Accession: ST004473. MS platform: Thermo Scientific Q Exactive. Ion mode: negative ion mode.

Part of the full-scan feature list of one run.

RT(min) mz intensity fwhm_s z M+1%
2.14 183.139 1.1e5 6 - -
2.15 257.212 8.6e5 6 1 17
2.15 241.574 2.4e5 5 2 35
2.15 483.152 2.0e5 5 - -
2.15 263.033 1.4e5 6 - -
2.15 295.155 1.4e5 11 - -
2.15 429.323 1.4e5 5 - -
2.15 181.051 9.6e4 7 - -
2.15 351.109 9.5e4 14 - -
2.15 291.164 8.8e4 4 - -
2.15 337.239 8.2e4 1 - -
2.15 395.135 7.9e4 11 - -
2.15 207.012 5.0e5 5 - -
2.15 152.986 2.7e5 6 - -
2.15 199.098 2.6e5 7 - -
2.15 432.297 2.0e5 5 - -
2.15 234.065 1.9e5 5 - -
2.15 442.326 1.6e5 6 - -
2.15 223.025 1.5e5 11 - -
2.15 497.385 1.4e5 7 - -
2.15 237.077 1.1e5 13 - -
2.15 227.129 9.6e4 4 - -
2.15 412.316 9.1e4 4 - -
2.15 259.119 7.2e4 2 - -
2.15 255.197 7.0e4 4 - -
2.15 293.067 6.9e4 3 - -
2.16 220.025 1.5e5 5 - -
2.16 100.934 8.9e4 3 - -
2.16 399.203 6.9e4 2 - -
2.17 196.025 2.2e5 6 - -
2.17 247.073 1.5e5 5 - -
2.17 300.263 1.3e5 9 - -
2.17 172.025 6.8e5 6 - -
2.17 285.244 3.4e5 5 - -
2.17 247.082 2.4e5 7 - -
2.17 507.478 2.0e5 6 - -
2.17 169.051 1.9e5 9 - -
2.17 535.473 1.3e5 5 - -
2.17 343.249 1.1e5 10 - -
2.17 335.114 1.0e5 6 - -
2.17 237.113 9.9e4 5 - -
2.17 323.150 9.5e4 7 - -
2.17 485.349 9.3e4 5 - -
2.17 231.124 9.2e4 2 - -
2.17 426.295 7.9e4 2 - -
2.18 185.028 8.5e5 5 - -
2.18 465.431 6.0e5 6 - -
2.18 357.302 1.4e5 5 - -
2.18 507.442 1.3e5 5 - -
2.18 342.273 1.1e5 5 - -
2.18 409.406 9.6e4 3 - -
2.19 151.040 5.7e5 7 - -
2.19 653.301 3.5e5 5 1 44
2.19 479.447 1.2e5 5 - -
2.19 225.150 8.9e4 3 - -
2.19 294.010 2.1e5 4 - -
2.19 199.007 2.0e5 5 - -
2.19 376.234 1.9e5 5 - -
2.19 349.151 1.9e5 6 - -
2.19 521.457 1.5e5 6 - -
2.19 297.062 1.3e5 15 - -
2.20 93.035 4.4e5 5 - -
2.20 84.951 3.6e5 6 - -
2.20 466.435 2.1e5 6 - -
2.20 296.007 1.4e5 3 - -
2.20 221.022 1.2e5 3 - -
2.20 395.389 1.2e5 3 - -
2.20 198.041 1.0e5 4 - -
2.20 315.218 1.0e5 8 - -
2.20 107.050 9.7e4 5 - -
2.20 437.400 3.7e5 6 - -
2.20 206.010 2.0e5 4 - -
2.20 213.012 1.5e5 5 - -
2.21 493.426 2.3e5 6 - -
2.21 381.373 2.0e5 6 - -
2.21 230.067 1.9e5 4 - -
2.21 293.103 1.6e5 6 - -
2.21 159.915 1.4e5 3 - -
2.21 258.070 1.4e5 2 - -
2.21 229.108 1.3e5 8 - -
2.21 370.268 1.2e5 4 - -
2.21 302.133 1.1e5 4 - -
2.21 367.358 5.5e5 6 - -
2.21 160.914 3.5e5 4 - -
2.21 154.916 2.0e5 4 - -
2.21 211.061 2.0e5 5 - -
2.22 243.051 5.4e5 12 - -
2.22 295.082 3.8e5 9 - -
2.22 465.395 3.2e5 6 - -
2.22 281.067 3.0e5 12 - -
2.22 158.913 2.4e5 4 - -
2.22 157.915 2.1e5 5 - -
2.22 535.437 1.9e5 5 - -
2.22 333.156 1.5e5 4 - -
2.22 162.916 1.4e5 3 - -
2.22 245.103 1.4e5 3 - -
2.23 347.135 4.8e5 6 - -
2.23 277.145 3.9e5 6 - -
2.23 479.411 3.9e5 7 - -
2.23 409.369 2.8e5 5 - -
